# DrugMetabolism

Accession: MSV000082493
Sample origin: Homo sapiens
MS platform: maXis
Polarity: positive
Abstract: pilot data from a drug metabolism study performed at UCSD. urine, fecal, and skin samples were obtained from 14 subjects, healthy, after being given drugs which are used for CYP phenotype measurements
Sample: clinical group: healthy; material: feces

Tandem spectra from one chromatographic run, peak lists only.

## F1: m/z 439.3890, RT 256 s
120.099 5
173.132 6
180.992 5
185.052 5
320.295 92
321.296 18
383.330 5
384.333 5
406.333 5
439.388 100

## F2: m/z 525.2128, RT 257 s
89.056 10
261.112 23
305.102 9
337.100 16
351.217 8
403.168 12
405.259 11
424.946 8
523.309 13
525.212 100

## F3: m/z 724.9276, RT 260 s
183.157 44
227.194 52
227.206 55
369.223 40
456.299 37
555.300 40
721.414 42
722.435 57
723.375 68
724.922 100

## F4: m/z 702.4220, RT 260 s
133.089 35
227.201 90
401.208 43
583.254 38
614.199 42
647.388 41
699.411 74
699.448 46
699.896 100
700.423 46

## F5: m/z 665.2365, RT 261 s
120.013 10
209.085 13
337.104 85
351.120 100
352.126 15
353.194 10
357.158 11
532.389 13
636.395 12
663.415 12

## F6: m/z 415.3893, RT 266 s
296.294 100
297.299 12
351.166 3
415.389 74

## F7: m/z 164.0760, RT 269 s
105.029 100
106.017 12
106.030 23
109.063 7
164.078 26

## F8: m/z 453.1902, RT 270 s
163.135 14
207.114 17
383.094 12
418.795 17
434.114 16
436.300 19
451.068 12
451.288 20
451.324 12
453.188 100

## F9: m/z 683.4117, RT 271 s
133.082 100
210.112 68
221.133 55
254.147 66
337.105 52
365.133 99
366.138 95
680.469 54
681.372 59
681.414 74

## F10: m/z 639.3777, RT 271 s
89.056 25
133.082 21
221.139 12
291.230 11
337.104 14
365.140 23
636.436 32
637.349 16
637.716 33
639.375 100

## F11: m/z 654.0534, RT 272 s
89.054 13
166.088 16
221.137 20
247.208 11
335.170 21
337.104 85
353.175 22
651.077 15
652.399 36
654.050 100

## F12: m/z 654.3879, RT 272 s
89.056 16
133.083 17
166.088 16
337.106 11
353.173 10
365.138 10
652.044 9
652.400 37
652.727 34
654.382 100

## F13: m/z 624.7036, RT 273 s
133.082 3
166.087 2
177.111 2
540.003 4
622.028 100
623.034 21
624.699 19

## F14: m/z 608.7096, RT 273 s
89.055 74
133.083 69
144.073 33
177.108 74
188.101 42
232.128 40
407.203 50
451.232 26
495.260 24
608.710 100

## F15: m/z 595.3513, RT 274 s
89.055 7
133.083 10
144.075 8
166.087 7
177.110 11
407.197 6
451.229 7
593.335 6
593.694 28
595.349 100

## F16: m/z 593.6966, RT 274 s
89.054 50
133.082 49
166.088 25
177.109 34
188.100 25
210.114 29
232.131 32
291.230 32
451.229 25
593.693 100

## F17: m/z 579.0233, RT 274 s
85.095 27
89.055 66
133.082 100
144.072 26
166.087 33
177.111 54
188.098 35
221.132 38
291.232 26
451.226 33

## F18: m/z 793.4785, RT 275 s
89.055 4
133.082 10
166.086 4
177.111 7
221.136 4
291.230 5
455.224 6
790.996 31
791.497 31
793.473 100

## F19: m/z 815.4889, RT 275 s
133.082 9
144.076 5
177.109 4
210.116 4
247.205 3
291.231 5
812.471 3
813.012 36
813.510 40
815.486 100

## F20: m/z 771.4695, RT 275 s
89.055 5
133.083 8
177.112 4
221.139 4
247.206 4
291.232 6
760.977 3
768.981 29
769.484 24
771.461 100

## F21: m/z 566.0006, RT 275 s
85.096 9
89.055 9
133.085 18
166.087 8
177.111 8
210.117 9
563.500 7
563.991 21
564.336 17
565.996 100

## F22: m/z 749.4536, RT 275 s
89.055 5
133.083 7
177.110 7
221.137 4
265.164 3
291.232 3
738.455 4
746.970 42
747.469 37
749.449 100

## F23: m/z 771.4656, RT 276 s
89.055 4
133.081 7
177.111 4
221.137 4
247.206 4
291.233 5
768.454 5
768.984 38
769.484 39
771.462 100

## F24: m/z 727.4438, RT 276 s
89.055 6
133.082 7
177.110 8
221.138 5
247.202 3
291.232 5
716.450 3
724.957 31
725.459 24
727.434 100

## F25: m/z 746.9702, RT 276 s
133.082 35
177.109 25
188.101 12
221.137 19
243.154 9
247.206 23
291.232 20
744.492 21
744.994 23
746.967 100

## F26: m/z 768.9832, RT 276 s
89.054 17
133.083 26
144.074 11
166.088 14
177.110 19
221.137 12
247.206 11
766.504 13
767.012 20
768.983 100

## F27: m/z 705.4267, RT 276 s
89.055 4
133.082 8
177.110 7
365.136 71
366.139 13
694.429 4
694.933 4
702.944 34
703.445 28
705.422 100

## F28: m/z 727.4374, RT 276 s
89.055 4
133.083 6
177.108 5
188.100 3
247.203 3
291.231 4
716.445 3
724.956 30
725.460 27
727.434 100

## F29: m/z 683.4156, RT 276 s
89.054 4
133.083 8
166.087 3
177.111 4
221.136 4
291.230 4
366.138 3
680.930 24
681.432 16
683.409 100

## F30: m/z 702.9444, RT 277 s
89.055 16
133.083 28
166.087 16
177.110 24
365.135 64
694.429 13
694.932 13
700.468 27
700.967 15
702.944 100

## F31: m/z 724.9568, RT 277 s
89.055 11
133.082 21
177.109 17
247.204 12
291.228 12
716.448 8
716.942 10
722.481 16
722.978 18
724.955 100

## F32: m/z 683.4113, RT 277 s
89.054 4
133.083 5
177.108 4
221.137 3
247.204 2
672.417 4
672.917 3
680.930 30
681.432 23
683.409 100

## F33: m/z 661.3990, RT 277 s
89.055 5
133.082 7
177.110 5
221.139 3
247.206 3
291.231 3
650.405 4
658.918 22
659.421 18
661.395 100

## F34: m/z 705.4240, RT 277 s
89.055 3
133.081 8
177.111 3
221.134 3
291.232 3
365.133 4
694.431 3
702.942 29
703.444 21
705.422 100

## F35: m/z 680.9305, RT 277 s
133.082 23
177.110 22
221.135 14
291.230 16
365.133 20
672.421 10
672.920 12
678.455 10
678.955 10
680.931 100

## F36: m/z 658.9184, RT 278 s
89.055 15
133.083 27
166.085 11
177.109 24
247.204 14
291.231 17
650.404 16
650.911 10
656.442 15
658.915 100

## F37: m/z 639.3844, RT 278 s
89.054 3
133.083 6
177.111 3
247.205 3
291.231 3
628.391 4
628.893 4
636.903 24
637.404 19
639.382 100

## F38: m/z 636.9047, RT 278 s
89.055 22
133.083 46
177.110 34
221.135 14
247.206 15
291.231 23
628.398 21
628.890 15
634.426 14
636.904 100

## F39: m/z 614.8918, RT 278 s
89.055 27
133.083 32
166.087 13
177.110 33
188.103 16
291.230 20
606.376 25
606.882 18
612.412 15
614.891 100

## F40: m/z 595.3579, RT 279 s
89.056 3
133.083 5
177.111 4
291.230 4
584.364 5
584.869 4
592.350 3
592.879 18
593.380 12
595.356 100

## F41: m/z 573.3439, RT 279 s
89.055 3
133.082 6
177.111 3
291.229 3
562.353 3
562.854 3
570.334 4
570.863 7
571.365 5
573.343 100

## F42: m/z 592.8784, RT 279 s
89.053 13
133.082 34
144.073 18
177.110 31
247.208 13
291.231 19
301.154 12
584.364 24
584.870 20
592.876 100

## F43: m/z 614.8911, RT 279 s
85.098 13
89.055 24
133.082 38
144.074 15
166.092 13
177.109 16
291.232 22
407.200 14
606.877 14
614.892 100

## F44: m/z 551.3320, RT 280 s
89.056 4
133.081 5
177.109 3
291.231 3
540.339 3
540.848 4
548.319 6
548.852 6
549.353 6
551.329 100

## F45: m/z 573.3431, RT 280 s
89.055 4
133.083 9
177.111 3
359.296 5
562.347 4
562.860 4
570.670 3
570.862 13
571.365 8
573.343 100

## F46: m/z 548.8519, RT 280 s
89.056 52
133.083 71
166.088 31
177.107 36
188.102 27
232.133 28
247.205 38
254.142 34
540.344 40
548.853 100

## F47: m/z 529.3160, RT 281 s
87.039 4
89.053 4
133.084 6
526.312 5
526.648 4
526.819 6
526.980 4
527.318 4
527.358 4
529.318 100

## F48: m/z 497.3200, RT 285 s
89.054 5
133.083 11
165.087 5
177.108 8
178.113 4
395.227 4
486.332 6
494.808 6
495.391 4
497.319 100

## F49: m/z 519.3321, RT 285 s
133.084 2
177.111 4
417.237 3
517.370 100
519.333 70

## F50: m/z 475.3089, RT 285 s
85.096 2
89.055 4
133.082 3
165.090 3
177.109 2
472.301 3
473.345 100
475.307 57

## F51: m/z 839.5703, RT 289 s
133.079 1
177.109 1
835.525 1
835.612 4
836.625 3
837.628 1
839.570 100

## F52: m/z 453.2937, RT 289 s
89.055 3
133.083 3
146.089 2
166.086 2
177.107 2
221.140 2
351.200 2
442.305 2
450.788 2
453.293 100

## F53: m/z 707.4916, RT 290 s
704.544 1
707.492 100

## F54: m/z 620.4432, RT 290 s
393.969 2
455.986 2
540.007 6
558.012 2
620.443 100

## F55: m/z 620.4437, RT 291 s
540.005 5
620.442 100

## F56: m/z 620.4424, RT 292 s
321.238 21
322.241 4
475.991 2
477.992 3
540.004 6
558.021 3
620.442 100

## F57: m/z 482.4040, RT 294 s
85.096 7
89.053 10
99.113 8
133.082 35
177.107 15
283.174 32
284.183 6
465.378 100
466.384 22
482.404 48

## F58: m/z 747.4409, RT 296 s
133.084 2
357.277 13
358.283 3
389.166 3
445.177 3
445.231 100
446.237 35
447.235 8

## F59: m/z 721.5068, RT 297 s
85.097 3
306.183 2
365.136 2
417.031 2
472.334 2
539.879 2
701.525 3
718.557 2
719.428 2
721.505 100

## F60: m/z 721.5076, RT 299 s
89.056 2
153.093 2
299.257 3
456.161 2
549.181 2
661.414 2
718.554 2
719.434 6
719.474 3
721.509 100

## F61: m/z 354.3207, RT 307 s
97.052 23
117.063 17
225.074 27
231.092 16
277.176 19
312.288 15
315.845 15
331.299 100
349.316 18
354.319 25

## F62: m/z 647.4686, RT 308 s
197.071 7
285.106 7
337.034 8
337.102 90
338.111 21
626.463 9
644.430 7
645.361 10
645.443 13
647.475 100

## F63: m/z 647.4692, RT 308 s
289.218 4
318.221 5
337.104 68
338.124 9
378.151 4
643.997 7
644.314 6
644.509 4
645.401 5
647.466 100

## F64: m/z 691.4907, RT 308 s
127.109 6
195.121 7
217.139 7
233.096 9
317.129 6
595.359 6
688.472 8
689.405 13
689.471 7
691.500 100

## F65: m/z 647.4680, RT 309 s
193.117 5
337.103 63
338.099 7
343.322 5
614.457 6
644.421 7
645.000 9
645.404 6
645.453 11
647.471 100

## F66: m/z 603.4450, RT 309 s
275.158 4
338.236 6
409.190 4
435.137 5
531.767 4
567.388 4
594.366 4
600.359 5
601.379 11
603.445 100

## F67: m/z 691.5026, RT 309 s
247.165 10
366.141 9
407.245 10
460.794 12
566.987 9
688.459 13
688.555 9
689.418 12
689.476 18
691.499 100

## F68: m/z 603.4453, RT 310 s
80.046 5
99.116 6
233.085 5
325.293 5
505.050 5
505.417 5
563.389 5
573.837 5
589.405 5
603.449 100

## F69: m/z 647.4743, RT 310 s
144.074 8
337.106 100
343.256 7
421.340 6
457.344 6
591.390 8
595.073 6
644.015 20
644.441 6
647.468 92

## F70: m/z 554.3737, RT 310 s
157.098 6
177.109 9
227.147 7
429.330 6
449.232 6
516.344 6
537.436 6
538.441 7
551.662 7
554.366 100

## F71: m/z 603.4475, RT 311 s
127.144 5
149.030 5
175.100 7
227.161 6
587.433 5
600.430 7
600.477 5
601.382 7
601.681 6
603.443 100

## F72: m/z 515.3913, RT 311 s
97.077 3
136.119 3
165.083 3
239.166 3
308.196 3
455.306 4
479.295 3
512.344 4
513.322 7
515.391 100

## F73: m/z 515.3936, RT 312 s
143.106 5
207.106 4
233.073 4
275.169 4
307.193 4
498.407 4
512.309 9
513.318 6
513.362 24
515.394 100

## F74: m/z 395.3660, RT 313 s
85.099 14
105.067 10
133.097 15
147.118 14
149.132 14
179.038 14
215.178 10
255.202 10
337.107 24
395.372 100

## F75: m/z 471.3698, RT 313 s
109.096 4
149.102 4
153.129 5
207.140 5
213.054 4
337.103 4
437.340 13
438.349 5
469.337 11
471.367 100

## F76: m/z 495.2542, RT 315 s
97.060 8
365.192 12
393.191 9
393.285 9
449.343 8
492.213 7
492.314 9
492.383 8
493.327 100
495.253 43

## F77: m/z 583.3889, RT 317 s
221.117 5
262.992 10
450.188 5
506.268 5
571.445 9
580.338 8
580.430 5
581.013 6
581.325 5
583.393 100

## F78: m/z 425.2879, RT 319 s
195.130 3
217.195 4
251.166 5
265.250 10
284.076 5
324.250 5
365.141 4
409.372 5
423.249 5
425.290 100

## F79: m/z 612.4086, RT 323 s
99.074 8
157.125 8
172.038 8
186.128 8
215.144 12
299.001 8
481.330 9
609.411 9
610.352 9
612.411 100

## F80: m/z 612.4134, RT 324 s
95.079 5
131.067 4
235.127 5
273.178 6
294.713 5
424.379 4
609.335 5
609.438 10
610.437 5
612.413 100

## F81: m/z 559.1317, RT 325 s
209.026 3
223.054 3
225.057 6
227.047 3
227.162 3
357.072 8
372.097 5
373.093 10
374.096 3
559.131 100

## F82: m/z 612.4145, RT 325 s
117.085 6
186.120 6
215.151 7
301.180 6
559.146 7
562.319 7
591.374 8
609.373 6
609.415 12
612.412 100

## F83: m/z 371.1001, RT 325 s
91.052 13
267.003 18
281.051 10
285.009 81
286.005 13
287.010 12
355.069 100
356.072 27
357.061 13
371.105 12

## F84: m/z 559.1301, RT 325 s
223.065 5
224.059 5
225.060 6
267.153 6
299.075 6
300.073 6
357.066 9
373.100 11
557.387 7
559.131 100

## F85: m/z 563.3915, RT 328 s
124.048 12
165.087 28
207.098 30
207.134 100
249.148 20
251.125 23
266.143 18
267.157 30
298.140 41
563.392 75

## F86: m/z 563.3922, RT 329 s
165.084 24
207.135 100
208.138 20
249.147 18
251.123 28
266.149 24
267.153 37
298.138 56
561.411 25
563.393 95

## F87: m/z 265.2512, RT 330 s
84.082 7
97.095 7
111.075 8
163.115 9
177.158 8
241.049 7
247.240 12
248.250 9
249.258 7
265.252 100

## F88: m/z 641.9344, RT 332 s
117.086 9
277.103 16
391.310 8
631.458 9
638.501 10
639.418 20
639.472 8
639.561 10
640.423 13
641.937 100

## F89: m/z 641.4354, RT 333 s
115.073 5
118.091 5
255.149 7
277.108 10
302.200 9
311.292 5
391.304 11
483.353 5
638.413 5
641.431 100

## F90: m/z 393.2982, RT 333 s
165.053 7
204.083 4
282.075 5
284.244 4
314.082 4
368.295 4
376.980 5
391.217 5
391.327 13
393.296 100

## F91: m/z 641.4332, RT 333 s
116.072 5
117.088 6
177.113 5
186.118 12
244.166 5
277.104 6
337.109 6
639.371 5
639.431 6
641.432 100

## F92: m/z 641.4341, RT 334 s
83.046 8
167.060 7
233.167 8
287.699 10
302.201 11
391.298 10
639.339 10
639.389 12
639.457 11
641.434 100

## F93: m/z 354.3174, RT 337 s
113.076 14
117.071 12
129.072 9
145.106 8
313.291 27
329.297 12
331.302 100
332.307 17
349.317 11
354.321 33

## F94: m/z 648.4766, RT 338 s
99.076 5
108.084 8
117.086 10
137.104 9
175.126 7
195.145 5
233.172 8
337.104 100
338.112 13
645.390 4

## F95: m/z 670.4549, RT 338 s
169.030 8
175.130 17
215.142 12
273.183 23
580.208 9
667.405 9
667.462 13
667.789 21
668.457 17
670.458 100

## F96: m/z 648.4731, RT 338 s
108.082 30
117.087 29
137.100 8
175.132 23
195.149 8
233.174 20
291.218 8
337.105 100
338.106 27
645.459 7

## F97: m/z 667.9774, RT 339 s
175.075 45
215.147 58
233.170 48
301.696 48
306.206 49
372.797 51
498.365 46
644.588 88
665.431 100
666.407 48

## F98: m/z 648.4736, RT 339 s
108.079 7
115.069 10
117.086 18
137.103 15
175.131 27
233.174 23
291.219 12
337.102 100
338.111 11
349.261 8

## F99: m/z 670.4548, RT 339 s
117.087 4
125.055 4
186.126 4
216.127 4
273.182 7
337.114 5
429.092 4
644.579 4
667.446 8
670.457 100

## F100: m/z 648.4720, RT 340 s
108.081 17
115.072 16
117.088 26
137.102 12
166.125 14
175.130 23
204.153 11
233.171 19
337.105 100
338.109 20
